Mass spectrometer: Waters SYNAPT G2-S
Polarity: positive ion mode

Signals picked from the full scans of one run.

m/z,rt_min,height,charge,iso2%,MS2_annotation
304.2993,1.70,1.0e5,1,-,
284.3309,1.70,9.7e4,-,-,
414.3354,1.70,1.8e4,-,-,
778.5364,1.85,2.7e5,-,-,
822.5389,1.85,1.1e5,1,-,
623.5015,1.85,5.5e4,-,-,
794.5631,1.85,2.2e4,-,-,
793.5544,1.85,1.9e4,-,-,
184.0736,1.91,5.9e5,-,-,
547.3563,1.91,9.2e4,-,-,
761.3899,1.91,4.1e4,-,-,
385.2730,1.91,3.0e4,-,-,
849.4424,1.91,2.9e4,-,-,
599.5016,1.91,2.5e4,-,-,
784.4887,1.91,1.5e4,-,-,
335.2365,2.00,1.3e4,-,-,
480.2771,2.06,1.1e6,1,-,
498.2875,2.06,1.8e5,-,-,
496.2718,2.06,1.1e5,-,-,
497.3029,2.06,5.0e4,-,-,
355.2628,2.06,4.1e4,1,-,
267.1451,2.06,3.9e4,-,-,
552.2375,2.06,3.0e4,-,-,
450.2662,2.06,2.4e4,1,-,
515.3133,2.06,2.4e4,-,-,
126.0225,2.06,1.9e4,-,-,
590.1935,2.06,1.1e4,1,-,
123.0560,2.20,2.6e5,1,-,
409.1826,2.26,1.2e4,1,-,
365.1565,2.26,1.0e4,-,-,
629.3130,2.35,2.7e4,1,-,
585.2871,2.35,2.4e4,-,-,
136.0399,2.35,1.5e4,1,-,
846.5329,2.35,1.5e4,-,-,
153.0666,2.35,1.4e4,1,-,
250.0934,2.41,1.1e5,1,1,
136.0622,2.41,8.4e4,1,-,C5H6N5+
717.3648,2.41,2.8e4,1,11,
673.3390,2.41,2.6e4,-,-,
761.3910,2.41,2.2e4,1,16,
298.0965,2.41,1.5e4,1,-,
696.4362,2.41,1.2e4,1,-,
652.4089,2.41,1.1e4,-,-,
805.4173,2.49,2.2e4,1,-,
849.4427,2.49,2.0e4,-,-,
784.4879,2.49,1.1e4,1,-,
740.4617,2.49,1.1e4,1,-,
285.0981,2.55,9.1e3,-,-,
167.0930,2.61,3.0e4,1,-,
448.3411,2.70,1.6e4,1,-,
465.2834,2.76,2.5e4,1,-,
539.2822,2.76,2.2e4,1,-,
424.3411,2.76,1.0e4,-,-,
462.2666,2.84,1.3e6,1,10,
830.5663,2.84,5.2e4,1,-,
833.5859,2.84,3.8e4,-,-,
574.3505,2.84,1.2e4,1,14,
806.5673,2.90,5.0e5,1,26,C46H80NO8P [M+H]+
554.2534,2.90,4.4e5,1,13,
782.5671,2.90,3.4e5,1,-,
337.2523,2.90,1.4e5,1,4,
780.5514,2.90,1.3e5,1,-,
784.5805,2.90,1.2e5,1,25,
804.5510,2.90,7.2e4,1,-,
319.2418,2.90,3.8e4,1,4,
536.2436,2.90,2.8e4,1,18,
778.5354,2.90,1.6e4,-,-,
209.1325,2.90,1.5e4,-,-,
648.3872,2.90,1.1e4,1,15,
429.2397,2.90,1.0e4,-,-,
518.2330,2.90,9.2e3,1,-,
844.5229,2.99,4.3e4,1,-,
820.5226,2.99,3.2e4,1,-,
822.5363,2.99,1.5e4,-,-,
818.5075,2.99,1.2e4,-,-,
794.5063,2.99,9.3e3,-,-,
796.5230,3.05,4.6e4,1,-,
137.0464,3.11,1.1e4,-,-,
568.3386,3.40,5.2e5,1,8,LPC 22:6; C30H50NO7P [M+H]+
606.2942,3.40,7.8e4,1,18,
590.3202,3.40,2.0e4,1,-,
550.3278,3.40,1.4e4,1,-,
550.3849,3.40,1.3e4,1,-,
524.3698,3.48,8.6e5,1,4,LPC 18:0; C26H54NO7P [M+H]+
522.3539,3.48,6.1e5,1,-,
544.3386,3.48,5.5e5,1,-,C28H51NO7P+
546.3522,3.48,1.6e5,1,-,C26H54NNaO7P+
562.3250,3.48,1.2e5,1,11,
184.0736,3.48,9.1e4,1,-,
582.2944,3.48,7.3e4,-,-,
498.2874,3.48,6.6e4,1,4,
104.1076,3.48,5.2e4,1,-,
506.3592,3.48,2.5e4,1,-,
584.3055,3.48,2.3e4,-,-,
566.3203,3.48,2.2e4,1,-,
526.3276,3.48,1.3e4,1,24,
520.3387,3.55,8.2e5,1,-,LPC 18:2; C26H50NO7P [M+H]+
136.0623,3.55,9.0e4,-,-,C5H6N5+
542.3219,3.55,7.6e4,1,-,
502.3281,3.55,2.5e4,1,-,
510.3541,3.55,2.2e4,1,-,
504.3430,3.55,2.0e4,1,-,
497.3032,3.55,1.5e4,-,-,
450.2664,3.55,1.1e4,1,-,
496.3392,3.61,2.2e6,1,4,LPC 16:0; C24H50NO7P [M+H]+
478.3282,3.61,8.0e4,1,6,
494.3231,3.69,7.8e4,1,-,
502.2916,3.90,6.1e4,1,12,
526.2917,3.90,3.7e4,1,9,
482.3226,3.90,2.2e4,1,-,
564.2473,3.90,1.1e4,1,18,
484.2807,3.90,1.0e4,1,-,
480.3079,3.98,2.2e4,1,-,
540.2472,3.98,2.2e4,1,-,
268.1038,4.04,2.3e4,1,-,
520.2707,4.04,2.2e4,1,12,
518.2614,4.04,1.2e4,1,-,
534.2944,4.10,4.5e5,1,10,
558.2942,4.10,1.6e5,1,-,
562.3250,4.10,1.3e5,1,10,
518.3206,4.10,1.1e5,1,-,
560.3087,4.10,1.1e5,1,-,
606.2943,4.10,8.7e4,1,16,
582.2941,4.10,8.2e4,1,-,
796.5220,4.10,2.9e4,1,-,
844.5223,4.10,2.9e4,1,-,
584.3062,4.10,2.5e4,1,14,
566.3198,4.10,2.3e4,1,-,
820.5217,4.10,2.3e4,1,-,
590.3203,4.10,2.2e4,1,12,
532.2786,4.10,1.6e4,1,-,
475.2211,4.10,1.5e4,1,-,
459.2472,4.10,1.5e4,-,-,
822.5353,4.10,1.3e4,1,-,
798.5322,4.10,1.0e4,1,-,
478.2913,4.10,1.0e4,1,-,
592.2095,4.19,1.6e5,1,21,
576.2354,4.19,1.0e5,1,16,
454.2916,4.19,2.7e4,1,-,
560.2615,4.19,1.6e4,1,-,
492.2474,4.19,1.6e4,1,-,
313.2735,4.19,1.3e4,-,-,
436.2809,4.19,1.2e4,1,-,
580.2791,4.19,9.7e3,1,-,
113.0350,4.19,9.2e3,-,-,
227.1414,4.25,1.6e4,1,-,
538.2793,4.33,7.8e4,-,-,
302.1960,4.33,1.4e4,1,-,
465.2684,4.39,1.5e4,-,-,
516.3010,4.48,1.1e4,1,-,
137.0464,4.54,2.1e6,1,-,
652.3359,4.54,5.5e4,1,12,
119.0357,4.54,5.4e4,1,-,
110.0355,4.54,4.7e4,-,-,
634.2543,4.68,8.4e4,1,17,
618.2799,4.68,4.0e4,1,-,
304.2997,4.97,3.5e4,-,-,
332.3310,5.03,6.4e4,1,4,
758.2198,5.03,1.6e4,-,-,
240.2323,5.03,1.6e4,1,-,
240.1022,5.09,2.9e5,1,2,
596.2990,5.17,7.9e4,1,12,
160.0760,5.17,3.7e4,-,-,
166.0728,5.17,2.0e4,-,-,
808.5794,5.17,1.2e4,1,-,
786.5976,5.17,1.1e4,1,14,
136.0621,5.17,9.4e3,-,-,
377.1451,5.24,9.3e4,1,-,C17H21N4O6+
758.5671,5.24,4.1e4,1,-,PC 34:2; C42H80NO8P [M+H]+
225.1237,5.24,2.9e4,-,-,
353.2469,5.24,2.7e4,1,-,
782.5669,5.24,2.6e4,1,-,
552.3083,5.24,1.8e4,1,-,
243.1340,5.24,1.7e4,1,-,
784.5809,5.24,1.4e4,1,-,
574.3504,5.24,1.4e4,1,-,
260.1856,5.24,1.3e4,1,-,
832.2383,5.24,1.2e4,1,71,
371.2568,5.24,1.1e4,-,-,
632.4036,5.24,1.1e4,1,-,
207.1131,5.24,1.1e4,-,-,
570.2813,5.32,3.3e4,1,8,
415.1007,5.32,3.0e4,1,-,
517.2141,5.32,1.3e4,1,-,
534.2947,5.46,1.5e5,1,10,
558.2950,5.46,5.1e4,1,-,
560.3087,5.46,3.3e4,1,-,
562.3252,5.46,3.2e4,1,-,
546.2820,5.46,2.6e4,1,-,
634.2548,5.46,2.5e4,1,19,
796.5230,5.46,2.2e4,1,-,
582.2957,5.46,2.1e4,-,-,
606.2962,5.46,2.1e4,1,-,
844.5235,5.46,1.6e4,1,45,
820.5225,5.46,1.4e4,1,-,
618.2803,5.46,1.3e4,1,12,
798.5344,5.46,9.9e3,1,-,
664.3445,5.52,1.3e4,1,-,
316.2116,5.59,1.4e4,1,-,
603.2919,5.67,1.4e5,1,12,
341.3050,5.67,9.9e4,1,2,
583.3228,5.67,6.7e4,1,6,
565.3126,5.67,5.7e4,1,-,
659.2580,5.67,4.3e4,1,-,
361.2734,5.67,3.7e4,1,-,
639.2889,5.67,3.5e4,1,14,
621.3016,5.67,2.5e4,1,-,
643.2837,5.67,2.1e4,1,22,
623.3151,5.67,2.0e4,1,-,
661.2683,5.67,1.5e4,-,-,
585.2817,5.67,1.5e4,1,27,
616.3442,5.67,1.2e4,1,-,
269.2264,5.67,1.2e4,1,-,
339.2892,5.73,2.1e4,1,-,
581.3079,5.73,1.5e4,1,-,
563.2971,5.73,1.3e4,-,-,
138.0549,5.81,1.1e4,-,-,
355.2630,5.95,5.0e5,1,3,
373.2733,5.95,9.1e4,1,3,
207.1131,5.95,6.9e4,1,-,
447.2499,5.95,4.0e4,1,11,
313.2736,5.95,2.8e4,1,-,
431.2766,5.95,1.8e4,1,-,
555.2912,5.95,1.7e4,1,-,
537.2814,5.95,1.7e4,-,-,
120.0815,5.95,1.3e4,1,-,
611.2578,5.95,1.1e4,1,-,
246.1701,6.02,6.6e4,1,-,
304.2116,6.02,2.4e4,1,-,
164.0570,6.08,1.0e4,-,-,
338.1894,6.16,2.3e4,1,-,
382.1790,6.16,2.1e4,1,-,
173.1288,6.22,3.2e4,1,-,
290.1594,6.22,1.3e4,-,-,
608.2367,6.22,1.0e4,1,-,
546.2816,6.30,5.2e4,1,18,
570.2812,6.30,4.3e4,1,-,
526.3122,6.30,2.1e4,1,-,
528.2711,6.30,1.2e4,1,-,
584.2369,6.30,1.1e4,-,-,
508.3023,6.30,9.7e3,-,-,
137.0465,6.36,2.9e6,1,-,
307.0441,6.36,1.5e6,1,7,
291.0699,6.36,3.5e5,1,1,
559.1497,6.36,1.7e5,1,4,C20H24N8NaO10+
603.2919,6.36,1.4e5,1,10,
159.0282,6.36,1.1e5,1,-,
341.3049,6.36,8.2e4,1,3,
175.0021,6.36,7.6e4,1,6,
119.0358,6.36,7.0e4,1,-,
583.3231,6.36,6.0e4,1,6,
110.0355,6.36,6.0e4,1,-,
565.3125,6.36,5.1e4,1,-,
659.2576,6.36,3.8e4,1,-,
361.2734,6.36,3.6e4,1,-,
643.2840,6.36,2.8e4,1,25,
621.3018,6.36,2.5e4,1,-,
639.2887,6.36,2.3e4,1,9,
623.3151,6.36,1.8e4,1,-,
585.2819,6.36,1.5e4,1,17,
269.2264,6.36,1.2e4,1,-,
661.2681,6.36,1.2e4,1,-,
269.0881,6.44,1.5e4,-,-,
339.2891,6.44,1.1e4,-,-,
581.3070,6.44,1.0e4,1,-,
313.2735,6.50,2.3e4,1,-,
412.2838,6.50,1.6e4,1,-,
537.2803,6.50,1.5e4,-,-,
555.2926,6.50,1.4e4,1,-,
329.0256,6.50,1.1e4,1,-,
344.9995,6.50,1.1e4,1,13,
305.1605,6.56,6.3e4,1,3,
232.1546,6.64,8.8e4,1,-,
430.2942,6.64,1.1e4,1,-,
173.0813,6.64,9.2e3,-,-,
337.2526,6.70,1.5e4,1,-,
520.2683,6.70,9.2e3,-,-,
382.1791,6.79,4.2e5,1,6,
120.0814,6.79,3.5e5,1,-,
338.1897,6.79,2.5e5,1,3,
462.2665,6.79,1.5e5,1,-,
185.0984,6.79,4.6e4,1,5,
103.0548,6.79,4.6e4,1,-,
179.0680,6.79,3.1e4,1,-,
480.2767,6.79,2.9e4,1,-,
536.2420,6.79,1.4e4,-,-,
166.0865,6.79,1.3e4,-,-,
558.2253,6.79,1.3e4,1,-,
554.2532,6.79,1.3e4,-,-,
574.1993,6.79,1.2e4,-,-,
150.0780,6.85,1.1e4,-,-,
188.0711,6.93,2.2e5,1,-,
146.0607,6.93,1.3e5,1,-,
118.0657,6.93,4.9e4,1,-,
144.0815,6.93,4.4e4,1,-,
170.0605,6.93,1.8e4,-,-,
104.1076,6.93,1.5e4,-,-,
159.0923,6.93,1.4e4,1,-,
785.3944,6.93,9.9e3,-,-,
158.1183,6.99,1.6e6,1,1,
420.1350,7.05,2.6e5,1,12,
196.0738,7.05,2.4e5,1,7,
153.0413,7.05,7.8e4,-,-,
180.1000,7.05,6.7e4,1,-,
337.2098,7.05,5.6e4,-,-,
278.1321,7.05,2.5e4,1,-,
136.0147,7.05,2.4e4,-,-,
333.0667,7.05,1.5e4,1,12,
307.0440,7.13,7.5e5,1,-,
246.1813,7.13,4.6e5,1,1,
404.1610,7.13,4.9e4,1,7,
266.1612,7.13,2.6e4,1,17,
360.0774,7.13,2.3e4,1,-,
228.9525,7.13,2.0e4,-,-,
100.0762,7.13,1.6e4,-,-,
230.0704,7.13,9.7e3,1,-,
249.1348,7.13,9.7e3,-,-,
796.5229,7.13,9.0e3,1,36,
244.0794,7.19,1.1e5,-,-,
276.1806,7.19,5.3e4,-,-,
167.0823,7.19,3.2e4,1,-,
138.0546,7.19,2.7e4,1,-,
593.3320,7.19,2.7e4,1,-,
260.0528,7.19,1.3e4,-,-,
284.1371,7.19,9.7e3,-,-,
155.0821,7.19,9.2e3,-,-,
301.2159,7.28,1.2e4,1,-,
144.1024,7.34,1.1e6,1,-,
182.0583,7.34,3.3e5,1,-,
166.0844,7.34,1.6e5,-,-,
152.0572,7.42,1.4e5,-,-,
322.0549,7.42,5.0e4,1,8,
283.1630,7.42,3.6e4,1,-,
135.0309,7.42,2.0e4,-,-,
306.0807,7.42,2.0e4,-,-,
118.0869,7.48,8.4e5,1,1,
156.0428,7.48,3.3e5,1,6,
140.0688,7.48,2.2e5,1,-,
257.1474,7.48,1.7e5,-,-,
112.0529,7.48,2.9e4,-,-,
218.1389,7.48,2.6e4,-,-,
104.1077,7.76,1.8e5,1,-,
141.0486,7.90,1.2e4,-,-,
200.1220,7.95,1.3e4,-,-,
229.1549,7.95,1.1e4,-,-,
137.0715,8.01,6.2e4,-,-,
773.0755,8.10,9.1e4,1,30,
126.0226,8.10,8.3e4,1,-,
108.0121,8.10,1.4e4,-,-,
157.0977,8.10,1.3e4,-,-,
120.1026,8.15,6.8e4,1,-,
102.0920,8.15,2.9e4,1,-,
163.9699,8.15,1.5e4,-,-,
138.0555,8.24,1.6e5,1,-,
262.1650,8.24,9.5e4,1,-,
204.1234,8.30,6.6e4,-,-,
160.0973,8.30,1.2e4,-,-,
201.9339,8.30,1.1e4,-,-,
136.0763,8.38,6.6e4,1,-,
119.0497,8.38,5.1e4,1,-,
123.0447,8.38,3.6e4,-,-,
147.0446,8.38,3.1e4,-,-,
165.0550,8.38,2.6e4,-,-,
430.1562,8.38,2.0e4,-,-,C16H24N5O9+
401.2503,8.38,1.4e4,-,-,
521.1774,8.38,9.5e3,-,-,
322.1870,8.44,1.1e4,-,-,
301.1503,8.44,1.0e4,-,-,
413.9999,8.50,5.0e4,1,15,
288.9855,8.50,3.1e4,-,-,
398.0278,8.50,1.7e4,-,-,
773.0753,8.58,2.8e5,1,28,
402.1258,8.58,1.6e5,1,9,
276.1440,8.58,1.3e5,1,4,
258.1336,8.58,5.8e4,1,-,
186.0876,8.58,5.0e4,-,-,
230.1389,8.58,3.8e4,-,-,
789.0450,8.58,2.7e4,1,38,
163.9781,8.58,2.4e4,-,-,
539.0198,8.58,2.0e4,1,28,
174.1241,8.58,1.6e4,-,-,
523.0450,8.58,1.1e4,-,-,
273.0180,8.58,9.9e3,-,-,
664.0300,8.58,9.9e3,1,26,
136.0623,8.64,1.3e5,-,-,C5H6N5+
110.0718,8.64,7.8e4,-,-,
156.0772,8.64,3.3e4,-,-,
302.2184,8.64,1.9e4,-,-,
157.0612,8.64,1.9e4,-,-,
496.3388,8.64,1.8e4,1,-,LPC 16:0; C24H50NO7P [M+H]+
111.0559,8.64,1.7e4,-,-,
811.0295,8.64,1.7e4,-,-,
144.0660,8.64,1.6e4,-,-,
758.5676,8.64,1.4e4,-,-,
148.0973,8.64,1.4e4,-,-,
310.1283,8.64,1.3e4,1,-,
617.3601,8.64,1.3e4,-,-,
782.5666,8.64,1.1e4,-,-,
185.0959,8.64,1.1e4,-,-,
795.0562,8.64,9.7e3,1,-,
